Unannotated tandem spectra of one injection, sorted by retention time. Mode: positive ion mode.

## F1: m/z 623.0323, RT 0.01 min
'269.9227': 4, '289.9302': 6, '290.9133': 4, '291.9256': 4, '331.9428': 12, '333.9379': 4, '349.9547': 4, '351.9508': 7, '373.9550': 4, '393.9622': 19, '413.9694': 14, '415.9664': 12, '455.9821': 20, '457.9779': 6, '475.9897': 21, '477.9848': 35, '540.0034': 90, '541.0070': 10, '558.0150': 32, '623.0317': 100

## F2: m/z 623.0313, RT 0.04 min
'125.9641': 4, '289.9312': 6, '290.9149': 4, '291.9243': 4, '311.9361': 4, '331.9438': 12, '351.9498': 8, '353.9474': 4, '373.9540': 4, '393.9627': 22, '395.9583': 4, '413.9695': 12, '415.9655': 12, '455.9830': 19, '457.9794': 5, '475.9897': 19, '477.9859': 35, '478.9825': 4, '540.0034': 88, '541.0057': 10, '558.0146': 30, '623.0317': 100

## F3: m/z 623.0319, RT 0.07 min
'269.9222': 4, '289.9305': 6, '329.9465': 4, '331.9428': 11, '333.9378': 4, '351.9507': 7, '353.9453': 4, '373.9575': 4, '393.9622': 21, '395.9588': 4, '413.9711': 14, '415.9666': 13, '455.9828': 18, '457.9796': 5, '475.9890': 21, '477.9855': 36, '478.9847': 4, '540.0036': 88, '541.0079': 10, '558.0146': 31, '559.0172': 4, '623.0318': 100

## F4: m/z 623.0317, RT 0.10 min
'289.9290': 5, '331.9429': 11, '351.9515': 7, '393.9631': 17, '413.9698': 11, '415.9652': 11, '455.9821': 18, '457.9786': 6, '475.9890': 19, '477.9843': 34, '478.9825': 4, '540.0042': 81, '541.0056': 11, '558.0153': 26, '623.0316': 100

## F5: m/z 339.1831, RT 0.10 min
'107.0580': 8, '131.0587': 6, '133.0751': 11, '189.1033': 6, '232.9265': 6, '339.1828': 100

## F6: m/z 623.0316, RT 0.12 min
'125.9635': 4, '269.9221': 5, '289.9309': 6, '290.9154': 4, '291.9257': 4, '329.9472': 4, '331.9427': 12, '333.9395': 4, '351.9504': 9, '353.9471': 5, '373.9561': 4, '393.9633': 20, '413.9697': 12, '415.9660': 12, '455.9821': 18, '457.9777': 5, '475.9892': 20, '477.9848': 34, '540.0037': 90, '541.0082': 11, '558.0141': 29, '623.0322': 100

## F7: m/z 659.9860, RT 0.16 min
'325.2039': 5, '339.1826': 29, '340.1849': 18, '341.1983': 100, '342.2021': 25, '343.2108': 22, '345.2294': 9, '355.1795': 18, '355.2134': 10, '356.1827': 5, '356.2164': 8, '357.1932': 19, '359.2107': 5

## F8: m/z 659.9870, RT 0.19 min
'325.2049': 9, '327.2180': 4, '339.1815': 27, '340.1853': 15, '341.1983': 100, '342.2028': 31, '343.1770': 6, '343.2153': 25, '344.2166': 8, '345.2302': 7, '355.1797': 17, '355.2124': 10, '356.2174': 4, '357.1943': 18, '358.1944': 5

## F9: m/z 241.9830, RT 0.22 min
'108.9323': 18, '126.9451': 18, '137.0446': 38, '138.9471': 16, '144.9574': 24, '150.0544': 23, '151.0621': 11, '154.9437': 21, '162.9708': 48, '163.9715': 12, '164.9678': 12, '172.9551': 16, '182.9413': 22, '184.0631': 29, '186.0786': 100, '190.9681': 37, '200.9527': 22, '209.0723': 11, '218.9649': 49, '219.9661': 11, '220.9626': 12, '230.0727': 30

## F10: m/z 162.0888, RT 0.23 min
'58.0297': 2, '60.0425': 1, '60.9909': 2, '70.9767': 1, '84.9952': 2, '101.0292': 1, '102.0602': 20, '103.0082': 4, '103.0623': 1, '115.0332': 2, '116.0779': 13, '130.0580': 2, '160.0724': 2, '162.0888': 100

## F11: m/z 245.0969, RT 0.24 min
'110.0306': 5, '136.0375': 4, '137.0446': 31, '138.0285': 6, '138.0512': 6, '150.0539': 19, '151.0614': 7, '153.0421': 5, '155.0570': 8, '163.0626': 9, '166.0506': 5, '168.0669': 6, '183.0558': 6, '184.0632': 24, '185.0698': 6, '186.0786': 100, '187.0818': 8, '199.0510': 5, '199.0882': 6, '209.0729': 11, '230.0722': 30, '245.0969': 45

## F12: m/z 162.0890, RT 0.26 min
'58.0282': 2, '60.9913': 2, '70.9776': 1, '84.9939': 1, '101.0286': 1, '102.0607': 19, '103.0095': 2, '103.0641': 1, '115.0339': 1, '116.0781': 17, '117.0809': 2, '128.0790': 1, '130.0596': 1, '160.0740': 2, '162.0892': 100

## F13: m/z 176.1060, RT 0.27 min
'83.0395': 9, '84.0482': 8, '84.9950': 19, '98.0274': 5, '98.0651': 18, '102.0251': 6, '114.0625': 22, '127.0355': 9, '128.0792': 15, '142.0594': 6, '174.0897': 100, '176.1040': 10

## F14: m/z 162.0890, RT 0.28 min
'58.0319': 1, '60.9905': 2, '69.0092': 2, '70.9777': 1, '72.9008': 1, '78.9861': 1, '85.0591': 1, '86.0278': 1, '99.9941': 1, '101.0283': 6, '102.0601': 12, '103.0082': 6, '115.0289': 1, '116.0779': 12, '117.0791': 1, '130.0617': 1, '162.0888': 100

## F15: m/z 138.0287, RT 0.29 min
'65.0023': 8, '77.9988': 13, '79.0069': 6, '92.0171': 39, '93.0247': 17, '94.0329': 56, '95.0360': 4, '96.0120': 6, '110.0303': 13, '125.0194': 4, '136.0123': 3, '138.0288': 100

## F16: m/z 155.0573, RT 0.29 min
'95.0286': 18, '109.0462': 100, '110.0538': 59, '111.0597': 7, '137.0437': 8, '155.0573': 43

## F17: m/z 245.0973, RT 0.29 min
'137.0440': 33, '138.0533': 6, '149.0473': 5, '150.0540': 19, '151.0600': 8, '155.0352': 5, '155.0574': 11, '163.0627': 8, '168.0662': 7, '169.0508': 5, '184.0642': 24, '185.0678': 7, '186.0789': 100, '187.0803': 13, '199.0521': 5, '199.0874': 8, '209.0735': 9, '230.0728': 27, '231.0729': 4, '245.0968': 41

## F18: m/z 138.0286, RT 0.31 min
'65.0024': 6, '77.9985': 8, '79.0056': 7, '80.0145': 2, '92.0168': 44, '93.0249': 10, '94.0328': 50, '95.0370': 2, '96.0125': 4, '110.0304': 12, '125.0195': 3, '136.0121': 4, '138.0287': 100

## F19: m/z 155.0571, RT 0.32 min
'68.0130': 5, '95.0282': 22, '109.0458': 100, '110.0532': 70, '111.0586': 9, '137.0448': 11, '155.0575': 40

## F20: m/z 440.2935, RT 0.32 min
'95.0176': 2, '109.0345': 3, '119.0564': 2, '125.0318': 3, '135.0544': 5, '137.0331': 2, '145.0749': 3, '149.0715': 3, '175.0535': 2, '392.2357': 3, '406.2457': 2, '408.2649': 2, '438.2788': 58, '440.2944': 100

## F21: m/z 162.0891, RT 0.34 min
'80.9127': 4, '84.9263': 4, '84.9955': 4, '85.9960': 3, '101.0276': 4, '102.0625': 26, '103.0096': 5, '106.0049': 4, '107.0148': 3, '116.0790': 10, '118.0356': 6, '144.0552': 11, '156.9514': 4, '159.0080': 4, '160.0731': 4, '162.0888': 100

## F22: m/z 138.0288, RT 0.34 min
'65.0012': 2, '67.0174': 2, '77.9982': 8, '91.0213': 3, '92.0169': 47, '93.0249': 14, '94.0326': 41, '95.0191': 2, '95.0362': 5, '96.0117': 6, '110.0310': 15, '111.0353': 2, '136.0135': 3, '138.0287': 100

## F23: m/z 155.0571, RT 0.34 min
'95.0287': 20, '109.0460': 100, '110.0532': 64, '111.0608': 10, '137.0438': 11, '155.0573': 53

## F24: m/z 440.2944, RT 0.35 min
'133.0731': 4, '139.0489': 5, '145.0768': 4, '147.0548': 5, '173.0739': 5, '392.2344': 5, '406.2487': 7, '437.2630': 5, '438.2789': 100, '440.2932': 48

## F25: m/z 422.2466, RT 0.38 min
'95.0169': 33, '107.0564': 23, '109.0346': 29, '125.0323': 21, '135.0548': 19, '147.0540': 18, '149.0319': 25, '149.0711': 22, '159.0948': 25, '163.0554': 23, '169.0768': 20, '175.0561': 23, '179.0499': 22, '189.0681': 21, '219.0811': 17, '227.0872': 20, '374.2236': 48, '377.1805': 20, '390.2208': 17, '420.2275': 46, '420.2688': 18, '422.2464': 100

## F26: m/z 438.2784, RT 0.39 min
'93.0366': 5, '119.0566': 7, '131.0571': 6, '133.0754': 7, '149.0334': 7, '159.0585': 5, '165.0689': 4, '171.0567': 5, '175.0524': 7, '183.0927': 6, '191.0487': 4, '191.0841': 5, '206.0990': 4, '390.2142': 6, '404.2349': 6, '405.1842': 7, '406.2465': 4, '407.1953': 9, '419.1619': 5, '423.1950': 4, '436.2623': 64, '438.2790': 100

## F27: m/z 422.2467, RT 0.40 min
'95.0189': 26, '99.0129': 17, '119.0565': 23, '131.0600': 22, '145.0751': 16, '149.0340': 25, '151.0502': 22, '161.0727': 16, '163.0512': 21, '175.0533': 26, '177.0301': 18, '177.0693': 28, '189.0701': 16, '193.0643': 15, '249.0921': 15, '374.2247': 42, '389.1474': 17, '403.1622': 19, '405.1790': 31, '420.2312': 34, '420.2692': 23, '422.2461': 100

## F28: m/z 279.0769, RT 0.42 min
'92.0172': 30, '95.0281': 5, '108.0142': 57, '109.0176': 5, '122.0429': 10, '124.0591': 100, '125.0621': 5, '155.9869': 44, '186.0116': 36, '204.0239': 48, '213.0953': 21, '279.0772': 12

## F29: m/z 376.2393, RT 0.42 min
'93.0384': 28, '95.0536': 26, '105.0394': 46, '107.0178': 27, '107.0556': 37, '119.0564': 60, '131.0591': 25, '133.0376': 28, '133.0751': 38, '135.0897': 28, '137.0320': 26, '145.0764': 32, '147.0551': 90, '155.0623': 29, '159.0571': 25, '159.0932': 37, '169.0782': 32, '175.0534': 76, '183.0942': 25, '187.0911': 28, '215.0872': 30, '376.2401': 100

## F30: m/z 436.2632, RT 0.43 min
'93.0370': 13, '149.0334': 14, '157.0778': 13, '165.0687': 13, '173.0752': 11, '206.1014': 19, '261.1216': 13, '274.1293': 21, '358.1970': 12, '377.1891': 16, '379.1681': 11, '389.1522': 13, '389.1811': 12, '390.2176': 17, '392.2415': 15, '403.1660': 18, '405.1831': 33, '406.2552': 11, '407.1984': 21, '419.1632': 15, '421.1762': 18, '436.2610': 100

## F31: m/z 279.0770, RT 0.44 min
'92.0170': 34, '95.0283': 6, '108.0144': 59, '109.0180': 4, '122.0429': 9, '124.0589': 100, '125.0624': 4, '155.9871': 43, '186.0119': 33, '204.0241': 43, '205.0268': 4, '213.0946': 19, '279.0769': 11

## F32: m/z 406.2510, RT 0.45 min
'95.0175': 24, '105.0399': 25, '123.0143': 19, '137.0325': 27, '145.0749': 29, '157.0772': 34, '161.0708': 41, '163.0521': 37, '169.0775': 29, '175.0534': 23, '175.0900': 20, '179.0475': 18, '199.0926': 19, '229.1001': 18, '373.1507': 18, '374.2255': 30, '387.1682': 29, '388.2454': 20, '389.1831': 41, '391.1692': 18, '404.1702': 19, '406.2517': 100

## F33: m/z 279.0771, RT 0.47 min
'92.0168': 39, '95.0279': 5, '108.0146': 57, '122.0431': 8, '124.0590': 100, '155.9873': 37, '186.0118': 32, '204.0240': 51, '213.0937': 22, '279.0791': 8

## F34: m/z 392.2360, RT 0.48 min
'93.0381': 43, '105.0390': 71, '107.0566': 56, '119.0566': 68, '123.0515': 53, '131.0585': 89, '133.0759': 48, '135.0524': 56, '135.0906': 86, '143.0595': 70, '145.0763': 61, '147.0560': 63, '149.0342': 50, '161.0722': 59, '175.0532': 55, '183.0946': 57, '187.0546': 62, '191.0882': 42, '195.0993': 43, '373.1516': 60, '390.1897': 66, '390.2552': 100

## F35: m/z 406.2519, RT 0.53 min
'107.0556': 29, '119.0579': 42, '121.0366': 35, '143.0597': 33, '147.0548': 40, '149.0356': 44, '157.0758': 32, '161.0726': 33, '163.0512': 44, '171.0921': 30, '173.0748': 39, '177.0697': 28, '189.0705': 52, '249.1037': 27, '359.1753': 28, '361.1909': 32, '373.1535': 27, '374.2220': 44, '387.1688': 38, '404.1714': 40, '404.2303': 28, '406.2487': 100

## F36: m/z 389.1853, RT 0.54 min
'95.0536': 5, '107.0555': 6, '109.0354': 8, '119.0570': 8, '133.0747': 8, '135.0910': 6, '143.0592': 6, '145.0764': 6, '147.0546': 12, '149.1067': 5, '159.0561': 7, '159.0934': 6, '161.0739': 7, '163.0513': 6, '169.0789': 7, '171.0944': 6, '331.1508': 5, '346.1867': 7, '371.1782': 11, '373.1542': 7, '387.1711': 22, '389.1862': 100

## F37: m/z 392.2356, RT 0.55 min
'93.0394': 39, '105.0396': 37, '107.0548': 52, '119.0567': 37, '131.0576': 45, '133.0743': 43, '147.0555': 40, '149.0363': 37, '157.0759': 37, '159.0574': 39, '161.0729': 56, '163.0522': 38, '169.0791': 58, '175.0505': 50, '189.0682': 38, '203.0475': 54, '251.1093': 100, '346.1910': 82, '375.1700': 36, '389.1842': 42, '390.1887': 75, '390.2566': 66

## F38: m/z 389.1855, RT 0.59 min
'107.0550': 6, '109.0686': 5, '117.0421': 5, '119.0570': 6, '125.0303': 5, '133.0743': 7, '145.0751': 9, '157.0793': 7, '159.0541': 6, '161.0712': 6, '175.0530': 8, '187.0522': 6, '191.0889': 6, '331.1414': 6, '341.1690': 5, '346.1922': 10, '371.1731': 8, '372.1758': 8, '373.1503': 5, '373.1874': 8, '387.1675': 27, '389.1848': 100

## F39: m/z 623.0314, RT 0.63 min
'269.9233': 4, '289.9301': 6, '331.9432': 10, '351.9497': 8, '353.9438': 4, '393.9633': 18, '395.9588': 4, '413.9699': 11, '415.9659': 11, '455.9814': 13, '457.9773': 6, '475.9909': 19, '477.9855': 33, '478.9811': 4, '540.0034': 85, '541.0069': 11, '558.0152': 27, '559.0191': 4, '623.0314': 100

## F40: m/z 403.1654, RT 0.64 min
'119.0569': 12, '123.0537': 9, '133.0751': 19, '145.0753': 11, '149.0704': 12, '161.0717': 9, '175.0524': 8, '175.0889': 9, '215.0414': 16, '303.1081': 19, '331.1446': 7, '345.1229': 8, '345.1592': 8, '357.1565': 7, '360.2074': 13, '374.2241': 12, '387.1698': 17, '388.1715': 8, '389.1933': 9, '401.1487': 11, '401.1839': 9, '403.1644': 100

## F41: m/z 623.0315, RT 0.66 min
'289.9304': 7, '311.9354': 4, '331.9427': 12, '351.9517': 9, '393.9644': 18, '413.9696': 11, '415.9654': 13, '455.9826': 18, '457.9776': 5, '475.9883': 19, '477.9847': 36, '478.9806': 4, '540.0037': 85, '541.0051': 9, '558.0146': 30, '623.0321': 100

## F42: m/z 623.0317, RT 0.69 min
'269.9216': 4, '289.9299': 6, '331.9431': 9, '351.9507': 9, '393.9627': 19, '413.9699': 12, '415.9664': 12, '455.9819': 16, '457.9783': 6, '475.9893': 18, '477.9856': 34, '478.9828': 4, '540.0034': 87, '541.0075': 10, '558.0151': 27, '623.0318': 100

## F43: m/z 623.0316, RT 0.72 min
'269.9214': 4, '287.9350': 4, '289.9291': 7, '290.9148': 4, '291.9256': 4, '331.9432': 12, '351.9504': 9, '353.9459': 4, '373.9562': 5, '393.9623': 21, '413.9697': 12, '415.9652': 12, '455.9821': 19, '457.9785': 6, '475.9890': 21, '477.9846': 33, '478.9818': 4, '540.0040': 90, '541.0070': 10, '558.0152': 31, '623.0316': 100

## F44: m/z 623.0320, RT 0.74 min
'269.9232': 4, '289.9305': 5, '291.9257': 4, '329.9472': 4, '331.9424': 11, '351.9504': 8, '353.9455': 4, '393.9630': 19, '395.9591': 4, '413.9704': 10, '415.9663': 12, '455.9828': 16, '457.9780': 5, '475.9882': 19, '477.9854': 35, '540.0040': 88, '541.0059': 11, '558.0153': 27, '623.0317': 100

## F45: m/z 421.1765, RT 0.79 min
'105.0394': 18, '119.0567': 17, '159.0929': 15, '161.0736': 21, '162.0756': 14, '175.0536': 15, '189.0724': 14, '245.0629': 13, '249.0949': 14, '263.0733': 14, '317.1602': 29, '345.1964': 17, '371.1359': 16, '375.1678': 16, '377.1774': 13, '387.1700': 37, '389.1837': 47, '391.2004': 39, '403.1623': 23, '419.1638': 47, '419.1972': 77, '421.1762': 100

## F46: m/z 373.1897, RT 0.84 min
'95.0557': 5, '100.9404': 7, '105.0390': 6, '109.0732': 4, '119.0576': 5, '121.0722': 5, '131.0589': 4, '157.0810': 5, '159.0551': 7, '161.0685': 4, '163.0498': 5, '165.0907': 5, '171.0139': 5, '177.0658': 5, '206.0913': 5, '259.1190': 5, '315.1393': 5, '357.1583': 4, '357.1913': 10, '371.1733': 44, '371.2107': 11, '373.1902': 100

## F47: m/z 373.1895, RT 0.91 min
'91.0204': 3, '95.0179': 4, '105.0379': 5, '117.0405': 3, '119.0566': 5, '147.0526': 4, '157.0785': 5, '159.0560': 5, '159.0939': 5, '161.0721': 5, '163.0496': 5, '165.0666': 4, '170.0869': 4, '201.0680': 4, '209.1133': 8, '233.0954': 6, '315.1427': 4, '343.1827': 4, '357.1854': 4, '358.1878': 4, '371.1737': 31, '373.1889': 100

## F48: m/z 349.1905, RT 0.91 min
'93.0374': 63, '95.0174': 63, '105.0394': 84, '107.0553': 65, '109.0351': 93, '119.0569': 74, '121.0357': 52, '123.0532': 70, '131.0590': 72, '133.0741': 65, '135.0536': 91, '143.0606': 76, '145.0760': 91, '147.0554': 76, '149.0713': 78, '157.0768': 84, '159.0945': 77, '161.0731': 100, '163.0521': 100, '171.0944': 57, '175.0549': 53, '187.0907': 61

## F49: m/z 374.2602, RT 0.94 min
'93.0382': 5, '95.0166': 6, '105.0390': 10, '109.0710': 4, '131.0602': 6, '133.0743': 5, '145.0749': 5, '147.0543': 5, '157.0787': 9, '161.0716': 6, '171.0946': 4, '173.0728': 7, '175.0897': 5, '187.0915': 5, '189.0685': 5, '191.0836': 6, '209.1134': 5, '311.1878': 5, '356.2494': 7, '357.1538': 8, '372.1777': 7, '374.2593': 100

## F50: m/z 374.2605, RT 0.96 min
'105.0386': 4, '119.0588': 4, '121.0717': 4, '131.0585': 7, '133.0748': 8, '145.0763': 10, '147.0555': 8, '155.0590': 5, '157.0773': 7, '159.0916': 8, '161.0724': 6, '166.0654': 5, '169.0788': 5, '173.0757': 7, '173.1104': 4, '177.0683': 10, '189.0696': 4, '191.0868': 6, '201.1065': 5, '356.2489': 5, '372.1793': 8, '374.2598': 100

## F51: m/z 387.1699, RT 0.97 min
'161.0727': 5, '178.0992': 24, '179.1010': 7, '188.0242': 9, '205.0664': 5, '205.1117': 100, '206.1141': 11, '219.0788': 6, '233.0986': 5, '242.0747': 5, '247.1130': 5, '259.1159': 5, '271.0772': 6, '327.1456': 4, '341.1257': 46, '341.1601': 13, '355.1427': 12, '357.1559': 8, '369.1603': 7, '371.1755': 8, '385.1532': 9, '387.1710': 72

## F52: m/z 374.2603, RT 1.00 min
'95.0159': 9, '107.0552': 9, '119.0566': 17, '121.0709': 8, '129.0393': 8, '131.0584': 14, '133.0742': 8, '145.0741': 12, '149.0702': 10, '157.0770': 13, '159.0924': 14, '166.0637': 26, '167.0730': 8, '169.0789': 9, '173.1091': 9, '175.0889': 10, '177.0683': 26, '183.0955': 10, '185.1097': 9, '223.1307': 9, '372.1762': 10, '374.2603': 100

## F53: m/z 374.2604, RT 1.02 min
'95.0175': 31, '107.0552': 14, '131.0570': 14, '135.0555': 18, '137.0332': 12, '145.0758': 12, '147.0932': 16, '161.0723': 15, '163.0523': 12, '166.0627': 20, '169.0783': 11, '173.0765': 22, '175.0874': 15, '177.0688': 19, '183.0912': 13, '191.0868': 12, '197.1153': 11, '213.1097': 15, '233.1346': 14, '359.1708': 34, '372.1728': 27, '374.2606': 100

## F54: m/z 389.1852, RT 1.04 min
'131.0589': 3, '137.0320': 3, '145.0741': 2, '149.0305': 3, '163.0534': 4, '169.0779': 3, '189.0691': 5, '233.0952': 4, '247.1154': 3, '259.1114': 6, '315.1422': 4, '317.1605': 9, '341.1270': 4, '341.1639': 7, '343.1809': 3, '359.1763': 2, '361.1856': 3, '371.1733': 10, '372.1775': 3, '373.1862': 4, '387.1692': 20, '389.1847': 100

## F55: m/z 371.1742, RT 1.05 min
'93.0371': 3, '95.0515': 3, '105.0399': 4, '119.0534': 6, '123.0527': 6, '131.0570': 6, '133.0737': 3, '137.0688': 4, '145.0760': 4, '149.0694': 4, '151.0531': 5, '159.0914': 3, '161.0735': 4, '162.0777': 4, '171.0923': 4, '175.0907': 5, '187.0877': 4, '189.0723': 4, '297.9779': 3, '315.1468': 4, '369.1923': 7, '371.1747': 100

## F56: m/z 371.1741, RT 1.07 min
'95.0146': 2, '105.0393': 4, '109.0326': 3, '131.0600': 3, '133.0738': 5, '135.0523': 3, '143.0607': 3, '147.0563': 3, '157.0778': 3, '159.0934': 3, '161.0725': 3, '177.0676': 4, '187.1374': 2, '189.0661': 3, '197.1132': 2, '227.0438': 3, '229.9046': 4, '247.0910': 2, '247.9176': 3, '353.1650': 3, '369.1922': 7, '371.1737': 100

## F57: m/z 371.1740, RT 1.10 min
'105.0409': 3, '121.0704': 3, '131.0598': 3, '137.0714': 4, '145.0763': 6, '149.0709': 9, '158.0822': 3, '159.0953': 4, '161.0696': 4, '163.0885': 3, '165.0680': 4, '173.0767': 4, '175.0879': 4, '185.0743': 5, '189.0701': 4, '201.1099': 3, '214.1090': 3, '259.1163': 6, '355.9487': 3, '369.1568': 4, '369.1970': 7, '371.1745': 100

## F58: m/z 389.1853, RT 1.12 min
'105.0397': 3, '143.0597': 3, '163.0524': 4, '189.0675': 5, '189.1059': 3, '219.0464': 3, '219.0820': 5, '233.0967': 5, '289.1230': 3, '315.1459': 3, '317.1609': 6, '327.1848': 3, '329.1596': 10, '341.1248': 8, '341.1669': 5, '355.1422': 5, '357.1567': 4, '369.1570': 4, '371.1721': 9, '373.1887': 9, '387.1701': 19, '389.1859': 100

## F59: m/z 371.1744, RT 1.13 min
'95.0166': 7, '100.9402': 4, '105.0395': 8, '107.0558': 5, '111.0477': 4, '121.0732': 5, '133.0763': 9, '137.0352': 6, '145.0756': 7, '150.0727': 4, '161.0739': 4, '165.0684': 4, '171.0970': 4, '177.0688': 4, '189.0748': 5, '195.0971': 4, '197.1115': 5, '308.9832': 5, '353.1592': 4, '353.9515': 4, '369.1587': 9, '371.1740': 100

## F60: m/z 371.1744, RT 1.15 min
'95.0171': 8, '95.0543': 6, '105.0398': 8, '119.0582': 7, '127.0487': 7, '131.0604': 9, '145.0753': 8, '147.0562': 7, '159.0564': 7, '161.0733': 9, '165.0667': 7, '171.0960': 7, '175.0902': 7, '189.0673': 7, '229.9050': 8, '259.1172': 10, '300.9695': 6, '301.1684': 7, '341.1608': 10, '369.1547': 13, '369.1903': 9, '371.1736': 100

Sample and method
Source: Sarcophyton glaucum
Mass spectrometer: maXis
Study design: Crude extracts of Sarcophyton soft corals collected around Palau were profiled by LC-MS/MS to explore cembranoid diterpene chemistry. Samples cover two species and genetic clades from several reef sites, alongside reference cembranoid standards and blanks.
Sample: setting: West Channel; latitude and longitude as deposited: 7.54 N, 134.47 E; extract: dichloromethane-methanol (1:1); method: C18 reverse phase, ESI positive, maXis; strain: S. glaucum clade D; material: soft coral crude extract
Data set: Sarcophyton coral samples from Palau
Repository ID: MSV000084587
